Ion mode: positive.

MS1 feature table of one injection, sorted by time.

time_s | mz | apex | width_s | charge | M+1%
208 | 616.116 | 1.4e4 | 2 | 1 | 21
208 | 616.725 | 1.3e4 | 2 | - | -
208 | 727.635 | 1.2e4 | 2 | 1 | 34
208 | 563.120 | 1.1e4 | 2 | - | -
208 | 563.318 | 8.2e3 | 2 | - | -
208 | 407.818 | 7.8e3 | 3 | 3 | 62
208 | 611.226 | 7.1e3 | 2 | - | -
208 | 648.742 | 6.9e3 | 2 | - | -
208 | 648.542 | 6.9e3 | 2 | - | -
208 | 608.730 | 6.6e3 | 2 | - | -
208 | 562.919 | 6.6e3 | 2 | - | -
208 | 469.602 | 6.2e3 | 2 | - | -
209 | 304.247 | 8.9e3 | 2 | - | -
209 | 284.057 | 4.8e4 | 1 | 1 | 10
209 | 610.572 | 2.8e4 | 4 | 2 | 37
209 | 306.038 | 1.3e4 | 2 | 1 | 12
209 | 449.557 | 1.2e4 | 2 | 3 | 77
209 | 216.068 | 1.0e4 | 2 | - | -
209 | 170.081 | 1.0e4 | 2 | - | -
209 | 619.809 | 9.2e3 | 3 | 1 | 26
209 | 665.852 | 6.7e3 | 2 | - | -
209 | 676.843 | 6.2e3 | 2 | 2 | 88
210 | 610.578 | 3.0e4 | 3 | - | -
210 | 813.425 | 2.3e4 | 2 | 3 | 137
210 | 610.327 | 2.0e4 | 2 | 2 | 104
210 | 620.063 | 1.2e4 | 2 | - | -
210 | 606.071 | 9.0e3 | 2 | - | -
210 | 605.820 | 6.2e3 | 2 | 2 | 86
210 | 678.693 | 1.0e4 | 2 | - | -
210 | 331.209 | 9.0e3 | 3 | - | -
210 | 678.523 | 8.6e3 | 2 | 3 | 93
211 | 646.093 | 7.7e3 | 2 | 2 | 46
211 | 814.224 | 7.0e3 | 3 | - | -
211 | 646.345 | 6.9e3 | 3 | - | -
211 | 188.919 | 9.8e3 | 2 | - | -
211 | 231.907 | 7.7e3 | 24 | - | -
211 | 273.955 | 7.4e3 | 11 | - | -
212 | 255.945 | 1.3e4 | 60 | - | -
212 | 342.108 | 9.9e3 | 2 | - | -
212 | 193.131 | 4.4e4 | 2 | - | -
213 | 255.101 | 1.2e4 | 2 | - | -
213 | 697.538 | 1.0e4 | 3 | - | -
213 | 697.368 | 8.6e3 | 2 | 2 | 62
213 | 683.356 | 2.6e4 | 2 | 3 | 102
213 | 712.048 | 2.6e4 | 2 | 3 | 124
213 | 340.830 | 9.8e3 | 2 | 3 | 55
213 | 570.761 | 6.9e3 | 3 | 2 | 68
213 | 522.504 | 6.4e3 | 2 | - | -
213 | 686.160 | 2.8e4 | 3 | 1 | 10
213 | 888.470 | 1.1e4 | 2 | 2 | 64
213 | 788.611 | 1.0e4 | 2 | - | -
213 | 888.726 | 9.7e3 | 2 | - | -
213 | 711.386 | 8.7e3 | 2 | - | -
213 | 788.811 | 7.7e3 | 1 | - | -
213 | 174.185 | 6.4e3 | 2 | - | -
214 | 679.174 | 3.9e4 | 2 | - | -
214 | 686.363 | 2.9e4 | 2 | - | -
214 | 857.701 | 2.3e4 | 2 | 1 | 9
214 | 857.450 | 2.0e4 | 2 | 2 | 66
214 | 686.564 | 1.8e4 | 2 | - | -
214 | 685.962 | 1.6e4 | 2 | - | -
214 | 710.983 | 1.4e4 | 2 | - | -
214 | 711.183 | 1.3e4 | 3 | - | -
214 | 686.765 | 1.1e4 | 2 | - | -
214 | 857.198 | 1.1e4 | 2 | 1 | 52
214 | 571.971 | 9.7e3 | 2 | 3 | 62
214 | 853.706 | 9.6e3 | 2 | - | -
214 | 815.188 | 9.6e3 | 2 | 2 | 58
214 | 786.919 | 9.2e3 | 2 | - | -
214 | 788.407 | 9.1e3 | 2 | - | -
214 | 815.442 | 9.0e3 | 2 | - | -
214 | 657.342 | 9.0e3 | 2 | - | -
214 | 853.458 | 8.7e3 | 2 | 2 | 78
214 | 657.174 | 7.8e3 | 2 | 3 | 90
214 | 787.169 | 7.2e3 | 2 | - | -
214 | 683.167 | 7.0e3 | 2 | - | -
214 | 682.973 | 6.9e3 | 2 | - | -
214 | 689.877 | 6.3e3 | 2 | 2 | 63
214 | 866.934 | 6.2e3 | 2 | 2 | 72
214 | 710.785 | 6.2e3 | 2 | - | -
214 | 733.636 | 6.0e3 | 2 | 2 | 59
214 | 594.541 | 3.0e4 | 2 | 2 | 40
214 | 877.955 | 2.7e4 | 2 | 2 | 86
214 | 594.291 | 2.6e4 | 2 | 2 | 85
214 | 792.052 | 1.9e4 | 2 | 3 | 113
214 | 786.727 | 9.9e3 | 2 | 3 | 128
214 | 409.218 | 8.6e3 | 5 | 1 | 23
214 | 598.287 | 9.5e3 | 3 | 3 | 98
214 | 674.365 | 6.1e3 | 2 | - | -
215 | 640.981 | 8.0e3 | 2 | 3 | 105
216 | 760.912 | 1.1e4 | 3 | - | -
216 | 760.659 | 1.1e4 | 1 | 2 | 75
216 | 760.411 | 6.8e3 | 2 | 1 | 44
216 | 695.881 | 4.2e4 | 2 | 2 | 74
216 | 476.908 | 2.4e4 | 2 | 3 | 79
216 | 706.873 | 2.0e4 | 2 | 2 | 73
216 | 714.855 | 1.7e4 | 2 | 2 | 80
216 | 613.344 | 1.2e4 | 2 | 2 | 66
216 | 733.405 | 6.7e3 | 2 | - | -
216 | 236.168 | 6.7e3 | 5 | - | -
216 | 494.032 | 6.4e3 | 2 | - | -
217 | 607.301 | 5.2e4 | 2 | 2 | 106
217 | 809.400 | 3.1e4 | 2 | 3 | 135
217 | 608.055 | 2.8e4 | 2 | - | -
217 | 617.041 | 1.8e4 | 2 | 2 | 38
217 | 616.789 | 1.3e4 | 2 | 2 | 114
217 | 493.832 | 8.5e3 | 2 | - | -
217 | 493.634 | 6.2e3 | 2 | - | -
217 | 149.060 | 1.5e4 | 2 | - | -
217 | 239.969 | 6.7e3 | 3 | - | -
217 | 822.050 | 6.1e3 | 3 | 3 | 139
217 | 199.129 | 6.6e3 | 1 | - | -
218 | 656.061 | 3.4e4 | 2 | 2 | 45
218 | 525.052 | 2.9e4 | 2 | - | -
218 | 655.811 | 2.3e4 | 2 | 2 | 114
218 | 524.854 | 2.0e4 | 2 | 1 | 14
218 | 525.455 | 1.2e4 | 2 | - | -
218 | 874.074 | 1.1e4 | 2 | 3 | 139
218 | 652.070 | 7.5e3 | 2 | 2 | 53
218 | 665.547 | 6.6e3 | 2 | 2 | 52
218 | 652.322 | 6.3e3 | 2 | - | -
218 | 525.250 | 1.8e4 | 2 | - | -
218 | 736.649 | 3.4e4 | 2 | - | -
219 | 736.397 | 3.8e4 | 2 | 2 | 50
219 | 736.148 | 2.3e4 | 2 | 1 | 39
219 | 786.425 | 9.9e3 | 2 | 3 | 126
219 | 794.176 | 9.5e3 | 2 | 1 | 61
219 | 807.908 | 8.2e3 | 2 | 2 | 65
219 | 745.886 | 7.2e3 | 2 | 2 | 57
219 | 596.913 | 7.1e3 | 2 | - | -
219 | 798.416 | 3.9e4 | 2 | 2 | 56
219 | 798.669 | 3.8e4 | 2 | - | -
219 | 638.937 | 3.6e4 | 2 | - | -
219 | 639.139 | 3.2e4 | 2 | - | -
219 | 798.170 | 2.3e4 | 2 | 1 | 40
219 | 639.339 | 2.1e4 | 2 | - | -
219 | 638.736 | 2.0e4 | 2 | 1 | 24
219 | 794.424 | 1.7e4 | 3 | 2 | 64
219 | 794.676 | 1.5e4 | 2 | - | -
219 | 756.155 | 1.2e4 | 2 | 2 | 58
219 | 756.409 | 1.2e4 | 2 | - | -
219 | 631.549 | 1.2e4 | 2 | - | -
219 | 631.345 | 1.2e4 | 2 | - | -
219 | 639.538 | 1.0e4 | 2 | - | -
219 | 631.149 | 8.3e3 | 2 | - | -
219 | 635.742 | 7.5e3 | 2 | - | -
219 | 803.909 | 7.2e3 | 2 | - | -
219 | 969.841 | 7.1e3 | 2 | 3 | 157
219 | 635.943 | 7.0e3 | 2 | - | -
219 | 804.162 | 7.0e3 | 2 | - | -
219 | 532.619 | 6.6e3 | 2 | - | -
219 | 753.401 | 6.1e3 | 2 | 1 | 43
219 | 669.037 | 2.3e4 | 2 | 3 | 98
219 | 970.172 | 1.0e4 | 3 | 3 | 93
219 | 441.246 | 8.0e3 | 7 | - | -
220 | 688.046 | 1.7e4 | 2 | 3 | 116
220 | 917.294 | 1.4e4 | 3 | - | -
221 | 884.280 | 3.3e4 | 2 | - | -
221 | 885.282 | 3.2e4 | 2 | - | -
221 | 711.399 | 3.2e4 | 2 | 2 | 87
221 | 743.727 | 2.3e4 | 2 | - | -
221 | 892.270 | 2.2e4 | 2 | - | -
221 | 917.092 | 1.7e4 | 2 | - | -
221 | 764.412 | 1.7e4 | 2 | 2 | 52
221 | 892.471 | 1.7e4 | 2 | - | -
221 | 892.068 | 1.6e4 | 2 | - | -
221 | 744.056 | 1.5e4 | 2 | - | -
221 | 916.896 | 1.3e4 | 3 | 1 | 23
221 | 892.673 | 1.2e4 | 3 | - | -
221 | 764.749 | 1.1e4 | 3 | - | -
221 | 889.076 | 8.5e3 | 2 | - | -
221 | 743.394 | 8.1e3 | 2 | - | -
221 | 747.399 | 7.8e3 | 2 | - | -
221 | 889.273 | 7.6e3 | 3 | - | -
221 | 637.770 | 7.5e3 | 2 | - | -
221 | 747.211 | 6.8e3 | 2 | - | -
221 | 740.896 | 6.8e3 | 2 | 3 | 131
221 | 632.342 | 6.6e3 | 2 | - | -
221 | 888.874 | 6.5e3 | 2 | - | -
221 | 891.867 | 6.4e3 | 3 | - | -
221 | 637.483 | 6.4e3 | 2 | - | -
221 | 917.698 | 6.3e3 | 3 | - | -
221 | 892.869 | 6.3e3 | 2 | - | -
221 | 737.064 | 3.6e4 | 2 | 1 | 42
221 | 743.561 | 1.7e4 | 3 | 3 | 116
221 | 736.703 | 1.4e4 | 2 | - | -
221 | 764.242 | 1.1e4 | 2 | 3 | 135
221 | 917.493 | 1.1e4 | 3 | - | -
221 | 562.517 | 1.0e4 | 2 | - | -
221 | 741.064 | 9.1e3 | 3 | 3 | 75
221 | 632.210 | 6.2e3 | 2 | - | -
221 | 562.266 | 8.6e3 | 2 | 2 | 86
221 | 749.358 | 8.5e3 | 2 | 3 | 113
221 | 744.382 | 7.8e3 | 2 | - | -
222 | 813.694 | 7.4e3 | 3 | 2 | 69
222 | 726.647 | 2.1e4 | 2 | 2 | 53
222 | 726.894 | 2.0e4 | 3 | - | -
223 | 692.648 | 6.3e3 | 2 | 3 | 107
223 | 255.945 | 1.1e4 | 6 | - | -
223 | 680.004 | 6.8e3 | 2 | 3 | 124
223 | 857.458 | 1.0e4 | 2 | 3 | 135
223 | 815.045 | 7.2e3 | 2 | - | -
224 | 814.838 | 9.6e3 | 2 | - | -
224 | 814.639 | 7.7e3 | 2 | - | -
224 | 112.978 | 1.3e4 | 229 | - | -
225 | 565.015 | 2.8e4 | 2 | - | -
225 | 752.678 | 1.5e4 | 2 | 3 | 94
225 | 565.519 | 8.6e3 | 2 | - | -
226 | 845.044 | 2.5e4 | 3 | - | -
226 | 844.844 | 2.3e4 | 2 | 1 | 17
226 | 845.244 | 2.1e4 | 2 | - | -
226 | 564.762 | 2.1e4 | 2 | 2 | 87
226 | 704.372 | 2.0e4 | 2 | - | -
226 | 697.881 | 1.6e4 | 2 | 3 | 97
226 | 845.447 | 1.3e4 | 2 | - | -
226 | 698.382 | 1.2e4 | 2 | - | -
226 | 841.847 | 1.1e4 | 2 | - | -
226 | 704.707 | 9.3e3 | 2 | - | -
226 | 841.653 | 9.0e3 | 2 | - | -
226 | 842.048 | 8.9e3 | 2 | - | -
226 | 844.641 | 8.9e3 | 2 | 1 | 74
226 | 697.709 | 8.0e3 | 2 | - | -
226 | 704.040 | 7.5e3 | 2 | - | -
226 | 701.711 | 6.6e3 | 3 | - | -
226 | 842.251 | 6.1e3 | 2 | - | -
226 | 756.748 | 2.7e4 | 2 | - | -
226 | 698.048 | 2.2e4 | 2 | - | -
226 | 907.894 | 2.0e4 | 2 | - | -
226 | 908.094 | 1.8e4 | 2 | - | -
226 | 704.207 | 1.6e4 | 2 | 3 | 102
226 | 756.579 | 1.5e4 | 2 | 3 | 122
226 | 774.162 | 1.2e4 | 2 | - | -
226 | 778.654 | 9.9e3 | 3 | 2 | 63
226 | 907.493 | 7.2e3 | 2 | - | -
226 | 658.636 | 4.8e4 | 3 | - | -
226 | 918.487 | 4.6e4 | 2 | - | -
226 | 765.577 | 4.6e4 | 2 | 3 | 70
226 | 946.502 | 4.1e4 | 2 | - | -
226 | 918.685 | 3.9e4 | 1 | - | -
226 | 788.921 | 3.9e4 | 3 | - | -
226 | 946.703 | 3.6e4 | 2 | - | -
226 | 765.407 | 2.9e4 | 3 | 3 | 148
226 | 946.304 | 2.7e4 | 2 | 1 | 24
226 | 789.254 | 2.6e4 | 2 | - | -
226 | 658.922 | 2.5e4 | 2 | - | -
226 | 853.459 | 2.4e4 | 2 | - | -
226 | 893.247 | 2.4e4 | 3 | - | -
226 | 946.904 | 2.4e4 | 2 | - | -
226 | 853.660 | 2.4e4 | 2 | - | -
226 | 626.326 | 2.2e4 | 2 | - | -
226 | 853.259 | 2.1e4 | 2 | - | -
226 | 626.523 | 2.1e4 | 2 | - | -
226 | 782.652 | 2.0e4 | 2 | 2 | 64
226 | 929.271 | 2.0e4 | 2 | - | -
226 | 929.069 | 1.7e4 | 2 | - | -
226 | 933.761 | 1.7e4 | 3 | 2 | 91
226 | 926.277 | 1.7e4 | 2 | - | -
226 | 907.697 | 1.6e4 | 2 | 1 | 25
226 | 626.725 | 1.5e4 | 2 | - | -
226 | 925.874 | 1.5e4 | 2 | - | -
226 | 626.121 | 1.4e4 | 2 | 1 | 28
226 | 853.860 | 1.4e4 | 2 | - | -
226 | 926.478 | 1.4e4 | 2 | - | -
226 | 782.403 | 1.3e4 | 2 | 2 | 141
226 | 908.290 | 1.3e4 | 2 | - | -
226 | 892.742 | 1.2e4 | 3 | 1 | 75
226 | 788.586 | 1.1e4 | 2 | 1 | 63
226 | 795.243 | 1.0e4 | 2 | - | -
226 | 765.237 | 1.0e4 | 2 | - | -
226 | 747.813 | 1.0e4 | 2 | - | -
226 | 771.736 | 1.0e4 | 3 | 3 | 127
226 | 946.103 | 1.0e4 | 3 | - | -
226 | 664.057 | 9.9e3 | 2 | - | -
226 | 861.051 | 9.8e3 | 2 | - | -
226 | 717.711 | 9.4e3 | 2 | 3 | 66
226 | 954.095 | 9.1e3 | 2 | - | -
226 | 954.291 | 9.1e3 | 2 | - | -
226 | 778.666 | 9.0e3 | 2 | - | -
226 | 717.874 | 8.8e3 | 2 | - | -
226 | 770.897 | 8.2e3 | 3 | 2 | 48
226 | 908.496 | 8.1e3 | 2 | - | -
226 | 860.847 | 7.9e3 | 2 | - | -
226 | 854.058 | 7.7e3 | 2 | - | -
226 | 795.079 | 7.2e3 | 2 | 3 | 111
226 | 663.914 | 7.0e3 | 2 | - | -
226 | 626.930 | 7.0e3 | 2 | - | -
226 | 843.711 | 7.0e3 | 2 | - | -
226 | 881.278 | 7.0e3 | 2 | - | -
226 | 653.786 | 6.9e3 | 2 | - | -
226 | 783.413 | 6.9e3 | 2 | 2 | 111
226 | 694.316 | 6.9e3 | 2 | 1 | 38
226 | 868.725 | 6.6e3 | 3 | - | -
226 | 714.998 | 6.4e3 | 2 | - | -
226 | 656.208 | 6.3e3 | 2 | - | -
226 | 795.580 | 6.3e3 | 3 | - | -
226 | 711.223 | 6.2e3 | 1 | 3 | 107
226 | 763.242 | 6.1e3 | 2 | - | -
227 | 658.777 | 4.1e4 | 2 | - | -
227 | 658.494 | 3.3e4 | 2 | - | -
227 | 918.286 | 3.2e4 | 2 | - | -
227 | 922.285 | 3.1e4 | 2 | - | -
227 | 653.213 | 3.1e4 | 2 | - | -
227 | 767.902 | 3.0e4 | 2 | 1 | 72
227 | 653.357 | 2.8e4 | 2 | - | -
227 | 918.892 | 2.7e4 | 2 | - | -
227 | 788.754 | 2.6e4 | 2 | 3 | 134
227 | 653.073 | 2.5e4 | 2 | - | -
227 | 921.279 | 2.4e4 | 2 | - | -
227 | 747.410 | 2.3e4 | 2 | - | -
227 | 892.989 | 2.3e4 | 2 | 2 | 71
227 | 929.476 | 2.3e4 | 3 | 1 | 28
227 | 747.210 | 2.2e4 | 2 | - | -
227 | 926.078 | 2.0e4 | 2 | - | -
227 | 653.502 | 2.0e4 | 2 | - | -
227 | 774.561 | 2.0e4 | 2 | - | -
227 | 747.611 | 1.9e4 | 2 | - | -
227 | 774.401 | 1.7e4 | 2 | 3 | 99
227 | 934.006 | 1.7e4 | 3 | - | -
227 | 834.426 | 1.7e4 | 2 | 1 | 52
227 | 919.093 | 1.7e4 | 2 | - | -
227 | 929.672 | 1.4e4 | 2 | - | -
227 | 771.904 | 1.4e4 | 2 | 2 | 49
227 | 918.086 | 1.3e4 | 2 | - | -
227 | 653.641 | 1.3e4 | 2 | - | -
227 | 947.103 | 1.2e4 | 3 | - | -
227 | 774.902 | 1.1e4 | 2 | - | -
227 | 868.474 | 1.1e4 | 2 | - | -
227 | 747.011 | 1.0e4 | 2 | - | -
227 | 664.198 | 9.6e3 | 2 | - | -
227 | 652.929 | 9.5e3 | 3 | - | -
227 | 772.234 | 9.1e3 | 2 | - | -
227 | 659.206 | 9.0e3 | 2 | - | -
227 | 734.394 | 8.9e3 | 3 | - | -
227 | 881.074 | 8.3e3 | 2 | - | -
227 | 279.092 | 8.3e3 | 83 | - | -
227 | 714.796 | 8.2e3 | 2 | - | -
227 | 656.355 | 8.2e3 | 2 | - | -
227 | 714.601 | 8.0e3 | 2 | - | -
227 | 861.247 | 8.0e3 | 2 | - | -
227 | 417.717 | 7.8e3 | 2 | 2 | 52
227 | 934.516 | 7.5e3 | 3 | - | -
227 | 734.236 | 7.4e3 | 2 | 3 | 124
227 | 758.567 | 7.3e3 | 13 | - | -
227 | 656.636 | 6.9e3 | 2 | - | -
227 | 778.401 | 6.9e3 | 2 | 2 | 143
227 | 953.886 | 6.9e3 | 2 | - | -
227 | 880.873 | 6.7e3 | 2 | - | -
227 | 926.676 | 6.7e3 | 2 | - | -
227 | 771.070 | 6.3e3 | 3 | 2 | 84
227 | 658.355 | 2.4e4 | 3 | - | -
227 | 933.516 | 7.8e3 | 3 | - | -
227 | 843.457 | 6.1e3 | 3 | 2 | 80
227 | 658.160 | 1.6e4 | 3 | - | -
227 | 657.959 | 7.8e3 | 3 | - | -
227 | 822.447 | 7.4e3 | 2 | - | -
228 | 686.775 | 1.2e4 | 2 | - | -
228 | 686.573 | 1.1e4 | 2 | - | -
228 | 255.945 | 1.0e4 | 2 | - | -
228 | 572.314 | 9.8e3 | 2 | 3 | 58
228 | 686.976 | 8.7e3 | 2 | - | -
228 | 945.518 | 8.4e3 | 1 | - | -
228 | 835.445 | 2.2e4 | 2 | 3 | 102
228 | 461.147 | 1.5e4 | 2 | - | -
228 | 787.925 | 1.4e4 | 2 | - | -
228 | 787.766 | 9.7e3 | 2 | 3 | 101
228 | 945.311 | 9.1e3 | 2 | - | -
228 | 788.260 | 8.3e3 | 2 | - | -
228 | 828.052 | 7.8e3 | 2 | - | -
228 | 945.109 | 6.6e3 | 2 | - | -
229 | 827.850 | 7.1e3 | 2 | - | -
229 | 827.644 | 6.7e3 | 2 | - | -
229 | 802.426 | 2.0e4 | 2 | 3 | 126
229 | 801.686 | 1.2e4 | 2 | - | -
229 | 801.434 | 1.2e4 | 2 | 2 | 62
229 | 801.185 | 6.2e3 | 2 | - | -
229 | 611.814 | 6.1e3 | 3 | 2 | 37
230 | 844.251 | 3.3e4 | 2 | - | -
230 | 844.452 | 2.8e4 | 3 | - | -
230 | 844.049 | 2.7e4 | 2 | - | -
230 | 844.653 | 1.7e4 | 2 | - | -
230 | 843.851 | 1.1e4 | 2 | - | -
230 | 844.857 | 9.9e3 | 2 | - | -
230 | 851.842 | 8.3e3 | 2 | - | -
230 | 852.039 | 7.3e3 | 2 | - | -
230 | 733.685 | 6.9e3 | 3 | - | -
230 | 851.640 | 6.5e3 | 2 | - | -
230 | 255.945 | 1.0e4 | 2 | - | -
230 | 733.021 | 9.2e3 | 2 | 3 | 117
230 | 871.972 | 7.1e3 | 2 | 2 | 78
230 | 272.933 | 7.0e3 | 3 | - | -
230 | 892.999 | 8.9e3 | 3 | - | -
230 | 807.639 | 1.3e4 | 2 | - | -
230 | 807.437 | 1.1e4 | 2 | - | -
230 | 807.842 | 9.6e3 | 2 | - | -
230 | 893.250 | 9.4e3 | 3 | - | -
230 | 815.227 | 7.0e3 | 2 | - | -
230 | 808.041 | 6.1e3 | 2 | - | -
231 | 785.047 | 9.7e3 | 3 | 3 | 127
231 | 860.669 | 1.2e4 | 2 | - | -
231 | 860.868 | 9.0e3 | 2 | - | -
